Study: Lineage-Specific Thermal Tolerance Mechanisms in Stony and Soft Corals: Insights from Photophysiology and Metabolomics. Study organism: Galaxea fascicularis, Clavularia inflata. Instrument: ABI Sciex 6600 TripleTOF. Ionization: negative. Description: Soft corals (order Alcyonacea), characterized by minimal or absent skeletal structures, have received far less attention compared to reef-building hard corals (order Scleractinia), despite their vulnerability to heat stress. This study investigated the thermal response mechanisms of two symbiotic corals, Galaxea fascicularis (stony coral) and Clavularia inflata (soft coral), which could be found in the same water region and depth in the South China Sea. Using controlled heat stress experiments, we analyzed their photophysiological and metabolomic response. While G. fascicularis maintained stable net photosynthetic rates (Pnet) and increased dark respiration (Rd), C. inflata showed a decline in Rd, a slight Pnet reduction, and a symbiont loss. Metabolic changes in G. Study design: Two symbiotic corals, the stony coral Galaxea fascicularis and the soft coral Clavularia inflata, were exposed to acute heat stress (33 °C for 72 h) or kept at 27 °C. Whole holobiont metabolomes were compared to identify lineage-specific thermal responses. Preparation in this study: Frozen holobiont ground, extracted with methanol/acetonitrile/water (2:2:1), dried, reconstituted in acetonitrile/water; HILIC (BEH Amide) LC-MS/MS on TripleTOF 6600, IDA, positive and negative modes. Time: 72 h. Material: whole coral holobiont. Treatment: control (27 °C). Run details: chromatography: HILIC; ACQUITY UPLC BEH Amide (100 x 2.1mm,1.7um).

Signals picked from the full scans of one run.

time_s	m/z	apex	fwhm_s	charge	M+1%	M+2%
5	100.999	8.1e6	11	1	2	-
6	93.009	9.1e6	5	-	-	-
10	90.010	6.7e6	3	-	-	-
10	122.000	6.5e6	12	-	-	-
11	91.030	9.6e6	6	-	-	-
11	128.968	8.8e6	20	-	-	-
11	109.004	5.7e6	8	-	-	-
12	106.041	8.7e6	7	-	-	-
12	99.020	8.1e6	7	-	-	-
14	93.009	1.0e7	12	-	-	-
17	90.010	7.0e6	13	-	-	-
17	85.008	8.9e5	7	-	-	-
17	99.020	7.7e6	8	-	-	-
19	91.030	1.0e7	7	-	-	-
19	116.025	8.1e6	19	-	-	-
19	82.041	3.4e6	6	-	-	-
19	82.030	3.3e6	17	-	-	-
19	109.004	6.0e6	7	-	-	-
20	413.396	1.3e7	3	-	-	-
20	457.070	1.1e7	3	2	46	-
20	456.072	1.1e7	3	2	49	-
20	763.194	8.7e6	3	-	-	-
20	458.047	8.6e6	3	-	-	-
20	348.907	7.2e6	2	-	-	-
20	455.073	5.7e6	3	-	-	-
20	748.835	5.7e6	2	-	-	-
20	458.069	5.4e6	3	2	30	-
20	509.016	5.2e6	3	-	-	-
20	363.921	4.2e6	2	-	-	-
20	402.005	3.8e6	3	-	-	-
20	457.048	3.0e6	3	-	-	-
21	765.191	1.4e7	3	1	37	73
21	116.923	1.2e7	3	-	-	-
21	93.009	1.1e7	5	-	-	-
21	459.046	9.0e6	3	-	-	-
21	460.044	5.0e6	3	-	-	-
21	485.190	3.6e6	3	-	-	-
21	422.069	3.2e6	3	-	-	-
21	769.185	2.7e6	3	-	-	-
21	479.038	2.4e6	3	-	-	-
21	86.000	2.4e6	3	-	-	-
21	482.034	2.3e6	3	-	-	-
21	583.168	1.1e7	3	-	-	-
21	112.040	6.4e6	4	-	-	-
21	345.942	2.1e6	3	-	-	-
22	379.115	1.3e7	3	-	-	-
22	361.104	1.3e7	3	-	-	-
22	332.223	1.3e7	3	-	-	-
22	279.062	1.2e7	3	-	-	-
22	202.014	1.1e7	3	-	-	-
22	343.105	9.9e6	2	-	-	-
22	508.158	9.8e6	3	-	-	-
22	236.070	9.6e6	3	-	-	-
22	494.142	9.3e6	3	-	-	-
22	527.240	7.4e6	3	-	-	-
22	335.089	7.3e6	3	-	-	-
22	402.131	7.0e6	3	-	-	-
22	504.162	6.3e6	3	-	-	-
22	399.229	6.1e6	4	-	-	-
22	397.115	5.6e6	3	-	-	-
22	234.041	5.2e6	3	-	-	-
22	527.179	4.9e6	3	-	-	-
22	485.168	4.0e6	4	-	-	-
22	237.088	1.3e7	3	-	-	-
22	155.035	1.2e7	3	-	-	-
22	320.078	1.1e7	3	-	-	-
22	373.104	1.0e7	3	-	-	-
22	370.115	9.5e6	2	-	-	-
22	238.072	9.2e6	3	-	-	-
22	438.105	8.8e6	3	-	-	-
22	506.142	8.0e6	3	-	-	-
22	181.051	7.8e6	4	-	-	-
22	390.131	7.2e6	3	-	-	-
22	187.061	6.7e6	3	-	-	-
22	224.033	6.3e6	3	-	-	-
22	306.062	6.2e6	4	-	-	-
22	296.088	6.1e6	3	-	-	-
22	348.083	6.1e6	2	-	-	-
22	516.163	6.0e6	4	-	-	-
22	424.136	5.9e6	3	-	-	-
22	205.026	5.5e6	4	-	-	-
22	376.115	5.4e6	5	-	-	-
22	213.077	4.4e6	3	-	-	-
22	173.046	3.9e6	5	-	-	-
22	283.111	2.6e6	4	-	-	-
22	305.078	2.4e6	4	-	-	-
23	218.057	1.4e7	4	-	-	-
23	203.046	1.4e7	3	-	-	-
23	142.051	1.3e7	3	-	-	-
23	186.031	1.3e7	6	-	-	-
23	691.247	1.2e7	3	-	-	-
23	464.167	1.0e7	2	-	-	-
23	545.189	9.8e6	3	-	-	-
23	409.125	9.2e6	3	-	-	-
23	159.020	8.8e6	5	-	-	-
23	730.258	8.5e6	3	-	-	-
23	769.270	8.1e6	2	-	-	-
23	677.232	8.1e6	4	-	-	-
23	532.157	7.8e6	2	-	-	-
23	348.120	7.6e6	3	-	-	-
23	520.157	6.9e6	4	-	-	-
23	253.062	6.5e6	2	-	-	-
23	312.099	6.1e6	3	-	-	-
23	446.122	5.9e6	3	-	-	-
23	492.163	5.2e6	3	-	-	-
23	500.143	5.2e6	3	-	-	-
23	470.157	4.3e6	4	-	-	-
23	359.088	4.2e6	3	-	-	-
23	405.093	4.0e6	5	-	-	-
23	157.025	3.5e6	3	-	-	-
23	302.176	3.4e6	3	-	-	-
23	311.079	3.4e6	3	-	-	-
24	644.222	1.3e7	2	-	-	-
24	334.105	1.2e7	3	-	-	-
24	428.120	1.2e7	2	-	-	-
24	448.136	1.1e7	3	-	-	-
24	382.115	6.2e6	3	-	-	-
24	277.083	6.1e6	4	-	-	-
24	638.221	5.9e6	3	-	-	-
24	303.062	4.8e6	3	-	-	-
24	381.246	4.3e6	3	-	-	-
24	559.168	3.8e6	5	-	-	-
24	491.143	3.1e6	5	-	-	-
24	257.021	2.7e6	3	-	-	-
24	552.183	1.2e7	3	1	28	-
24	235.101	1.0e7	4	-	-	-
24	256.109	1.0e7	3	-	-	-
24	261.052	9.6e6	3	-	-	-
24	473.155	9.6e6	3	-	-	-
24	481.146	9.6e6	3	-	-	-
24	566.199	9.2e6	5	-	-	-
24	115.030	9.0e6	4	-	-	-
24	163.015	8.7e6	3	-	-	-
24	204.067	8.5e6	3	-	-	-
24	467.131	8.2e6	3	-	-	-
24	168.030	6.8e6	4	-	-	-
24	137.012	6.2e6	3	-	-	-
24	237.052	5.3e6	3	-	-	-
24	330.110	5.0e6	3	-	-	-
24	143.025	5.0e6	5	-	-	-
24	319.057	4.7e6	7	-	-	-
24	284.965	4.4e6	3	-	-	-
24	165.092	4.3e6	3	-	-	-
24	491.178	4.1e6	5	-	-	-
24	145.041	3.8e6	3	-	-	-
24	630.078	3.2e6	3	-	-	-
24	573.184	2.9e6	4	-	-	-
25	440.120	1.3e7	3	-	-	-
25	220.061	1.3e7	5	-	-	-
25	309.073	1.2e7	5	-	-	-
25	175.051	1.1e7	4	-	-	-
25	84.009	1.0e7	6	-	-	-
25	219.041	7.0e6	6	-	-	-
25	254.094	6.5e6	4	-	-	-
25	367.114	6.4e6	6	-	-	-
25	229.098	5.5e6	3	-	-	-
25	507.315	5.3e6	5	-	-	-
25	314.114	5.1e6	3	-	-	-
25	407.109	5.1e6	5	-	-	-
25	187.051	4.5e6	5	-	-	-
25	90.035	4.4e6	7	-	-	-
25	190.051	3.0e6	3	-	-	-
25	208.051	2.9e6	3	-	-	-
26	564.184	1.3e7	3	-	-	-
26	591.195	1.3e7	3	-	-	-
26	249.052	1.2e7	8	-	-	-
26	216.981	1.2e7	5	-	-	-
26	240.051	1.2e7	3	-	-	-
26	252.088	9.4e6	5	-	-	-
26	110.001	9.2e6	5	-	-	-
26	605.210	9.0e6	5	-	-	-
26	198.077	8.0e6	3	-	-	-
26	393.094	7.7e6	6	-	-	-
26	121.006	7.0e6	3	-	-	-
26	82.006	6.8e6	5	-	-	-
26	250.125	6.0e6	5	-	-	-
26	94.002	5.7e6	3	-	-	-
26	113.037	4.5e6	5	-	-	-
26	229.062	4.0e6	4	-	-	-
26	288.197	3.6e6	3	-	-	-
26	167.048	3.3e6	5	-	-	-
26	236.068	1.1e7	3	-	-	-
26	261.088	1.1e7	5	-	-	-
26	308.125	1.1e7	3	-	-	-
26	282.186	1.0e7	3	-	-	-
26	123.009	8.1e6	3	-	-	-
26	248.093	6.4e6	4	-	-	-
26	244.109	4.6e6	3	-	-	-
26	273.088	3.4e6	9	-	-	-
26	290.078	2.6e6	5	-	-	-
26	301.082	2.4e6	3	-	-	-
27	183.012	1.2e7	3	-	-	-
27	441.152	9.0e6	3	-	-	-
27	131.025	7.8e6	3	-	-	-
27	416.183	7.0e6	3	-	-	-
27	80.014	5.3e6	8	-	-	-
27	419.108	5.0e6	4	-	-	-
27	106.030	4.6e6	10	-	-	-
27	206.070	3.7e6	4	-	-	-
27	204.079	3.1e6	3	-	-	-
27	674.232	2.1e6	4	-	-	-
28	439.136	1.3e7	4	1	16	-
28	303.099	1.1e7	5	-	-	-
28	383.073	9.6e6	4	-	-	-
28	423.013	7.5e6	7	1	36	-
28	493.299	7.4e6	3	-	-	-
28	125.024	7.1e6	5	-	-	-
28	337.185	7.1e6	3	-	-	-
28	473.169	5.0e6	3	-	-	-
28	163.040	4.5e6	6	-	-	-
28	121.006	4.4e6	3	-	-	-
28	481.299	4.0e6	3	-	-	-
28	258.098	3.5e6	5	-	-	-
28	322.094	3.4e6	3	-	-	-
28	148.040	1.9e6	5	-	-	-
28	453.152	1.3e7	3	-	-	-
28	480.163	1.2e7	3	1	23	-
28	419.123	1.2e7	4	-	-	-
28	309.153	1.1e7	3	-	-	-
28	427.136	1.1e7	5	-	-	-
28	209.075	1.1e7	3	-	-	-
28	199.061	1.0e7	3	-	-	-
28	121.017	1.0e7	3	-	-	-
28	192.067	9.4e6	4	-	-	-
28	97.029	8.2e6	3	-	-	-
28	271.039	7.6e6	3	-	-	-
28	314.213	6.4e6	5	-	-	-
28	392.146	5.0e6	3	-	-	-
28	162.020	5.0e6	3	-	-	-
28	169.014	4.4e6	5	-	-	-
28	216.067	3.3e6	3	-	-	-
28	431.076	3.1e6	3	-	-	-
29	455.255	1.1e7	4	1	30	-
29	274.003	1.0e7	4	-	-	-
29	549.184	8.2e6	4	-	-	-
29	185.046	5.6e6	3	-	-	-
29	415.260	5.6e6	3	-	-	-
29	136.999	2.7e6	5	-	-	-
30	308.946	1.4e7	2	-	-	-
30	466.147	1.3e7	3	-	-	-
30	764.274	8.8e6	4	-	-	-
30	193.062	1.2e7	5	-	-	-
30	362.136	9.7e6	3	-	-	-
30	266.067	8.8e6	3	-	-	-
30	210.077	8.0e6	6	-	-	-
30	362.197	6.2e6	3	-	-	-
30	183.041	6.0e6	6	-	-	-
30	346.202	5.5e6	5	-	-	-
30	287.114	5.3e6	3	-	-	-
30	217.098	5.3e6	4	-	-	-
30	82.961	5.0e6	3	-	-	-
30	159.971	5.0e6	3	-	-	-
30	109.017	4.9e6	4	-	-	-
30	291.099	4.6e6	7	-	-	-
30	364.213	3.7e6	3	-	-	-
30	304.156	2.8e6	6	-	-	-
30	356.099	2.8e6	3	-	-	-
30	208.025	2.7e6	9	-	-	-
30	199.025	2.5e6	4	-	-	-
30	392.110	2.1e6	6	-	-	-
31	149.036	1.3e7	3	-	-	-
31	240.051	1.3e7	4	-	-	-
31	196.062	1.1e7	4	-	-	-
31	208.049	7.5e6	3	-	-	-
31	677.268	6.9e6	2	-	-	-
31	447.152	6.7e6	5	-	-	-
31	538.205	6.1e6	5	-	-	-
31	552.220	5.7e6	3	-	-	-
31	360.218	4.2e6	6	-	-	-
31	157.041	3.7e6	4	-	-	-
32	252.051	1.3e7	4	-	-	-
32	248.068	1.1e7	3	-	-	-
32	178.051	1.0e7	5	-	-	-
32	244.073	9.9e6	6	-	-	-
32	255.099	9.2e6	3	-	-	-
32	298.093	9.0e6	6	-	-	-
32	277.083	6.5e6	7	-	-	-
32	275.168	4.1e6	4	-	-	-
32	276.099	3.5e6	3	-	-	-
32	204.041	2.9e6	3	-	-	-
32	294.109	2.8e6	5	-	-	-
32	269.078	1.3e7	7	-	-	-
32	98.956	1.3e7	3	-	-	-
32	125.991	8.6e6	3	-	-	-
32	617.211	8.5e6	3	-	-	-
32	231.078	6.3e6	4	-	-	-
32	413.120	6.2e6	6	-	-	-
32	545.156	6.2e6	4	-	-	-
32	318.110	4.5e6	5	-	-	-
32	251.067	4.5e6	5	-	-	-
32	178.015	4.3e6	3	-	-	-
32	221.033	4.1e6	4	-	-	-
32	330.110	3.9e6	4	-	-	-
33	155.046	1.3e7	3	-	-	-
33	643.288	1.2e7	3	-	-	-
33	434.157	1.1e7	4	-	-	-
33	87.009	9.8e6	6	-	-	-
33	348.120	9.5e6	5	-	-	-
33	141.067	9.3e6	3	-	-	-
33	639.228	7.7e6	4	1	39	-
33	204.078	6.9e6	4	-	-	-
33	603.195	6.8e6	3	-	-	-
33	99.009	6.3e6	7	-	-	-
33	556.255	5.4e6	3	-	-	-
33	255.062	5.3e6	6	-	-	-
33	259.057	4.7e6	3	-	-	-
33	107.001	4.6e6	5	-	-	-
33	374.136	3.8e6	3	-	-	-
33	260.078	2.7e6	7	-	-	-
34	175.051	1.4e7	4	-	-	-
34	155.002	1.0e7	3	-	-	-
34	635.220	8.7e6	3	-	-	-
34	614.262	7.3e6	3	-	-	-
34	171.042	7.0e6	3	-	-	-
34	281.067	6.8e6	3	-	-	-
34	497.266	6.7e6	5	-	-	-
34	164.035	6.0e6	6	-	-	-
34	100.934	5.2e6	6	-	-	-
34	153.043	4.4e6	5	-	-	-
34	159.056	4.2e6	5	-	-	-
34	193.051	4.2e6	4	-	-	-
34	402.248	4.1e6	3	-	-	-
34	289.083	3.8e6	4	-	-	-
34	420.105	2.8e6	3	-	-	-
34	272.068	2.8e6	5	-	-	-
34	262.083	2.2e6	7	-	-	-
34	220.062	1.3e7	5	-	-	-
34	362.099	1.3e7	3	-	-	-
34	432.105	1.3e7	3	-	-	-
34	349.104	1.2e7	3	-	-	-
34	236.056	1.2e7	3	-	-	-
34	276.063	1.2e7	3	-	-	-
34	363.120	1.1e7	3	-	-	-
34	713.305	1.0e7	3	-	-	-
34	197.057	9.6e6	3	-	-	-
34	217.062	9.4e6	4	-	-	-
34	166.070	8.9e6	10	-	-	-
34	218.094	8.4e6	3	-	-	-
34	210.041	8.2e6	5	-	-	-
34	518.240	8.0e6	3	-	-	-
34	151.015	7.4e6	5	-	-	-
34	190.051	6.9e6	3	-	-	-
34	309.110	5.9e6	4	-	-	-
34	203.046	5.9e6	4	-	-	-
34	177.043	5.8e6	3	-	-	-
34	291.062	5.3e6	3	-	-	-
34	549.245	4.8e6	3	-	-	-
34	198.077	4.7e6	5	-	-	-
34	271.073	4.2e6	5	-	-	-
34	128.035	4.1e6	7	-	-	-
34	227.031	3.8e6	9	-	-	-
34	90.035	2.6e6	3	-	-	-
35	171.012	1.1e7	6	-	-	-
35	252.099	1.1e7	3	-	-	-
35	173.036	1.0e7	3	-	-	-
35	452.131	8.6e6	7	-	-	-
35	207.078	8.3e6	3	-	-	-
35	322.104	8.3e6	7	-	-	-
35	161.036	8.2e6	7	-	-	-
35	338.088	8.0e6	3	-	-	-
35	328.061	8.0e6	5	-	-	-
35	334.104	8.0e6	5	-	-	-
35	263.067	6.9e6	5	-	-	-
35	174.020	6.6e6	7	-	-	-
35	199.073	6.2e6	6	-	-	-
35	112.972	6.2e6	3	-	-	-
35	134.025	6.0e6	8	-	-	-
35	282.099	5.8e6	3	-	-	-
35	195.078	5.2e6	7	-	-	-
35	176.035	5.1e6	3	-	-	-
35	406.125	4.8e6	5	-	-	-
35	258.098	4.2e6	3	-	-	-
35	174.056	4.1e6	7	-	-	-
35	150.020	4.1e6	10	-	-	-
35	168.067	4.0e6	3	-	-	-
35	162.020	3.7e6	8	-	-	-
35	256.997	3.5e6	3	-	-	-
35	290.078	3.4e6	6	-	-	-
35	544.256	3.0e6	6	-	-	-
35	194.997	3.0e6	5	-	-	-
35	282.062	2.6e6	5	-	-	-
36	256.083	1.1e7	5	-	-	-
36	239.031	8.5e6	3	-	-	-
36	238.084	8.4e6	4	-	-	-
36	201.067	7.9e6	6	-	-	-
36	558.235	7.9e6	3	-	-	-
36	511.157	7.8e6	3	-	-	-
36	232.062	7.7e6	5	-	-	-
36	877.535	6.9e6	3	-	-	-
36	94.030	5.4e6	8	-	-	-
36	422.157	7.2e6	4	-	-	-
36	223.061	6.5e6	7	-	-	-
36	188.047	5.3e6	7	-	-	-
36	668.369	3.9e6	3	-	-	-
36	259.073	2.9e6	7	-	-	-
37	165.092	1.2e7	10	-	-	-
37	155.035	1.2e7	4	-	-	-
37	244.083	9.9e6	3	-	-	-
37	379.151	4.8e6	3	-	-	-
37	589.216	4.2e6	4	-	-	-
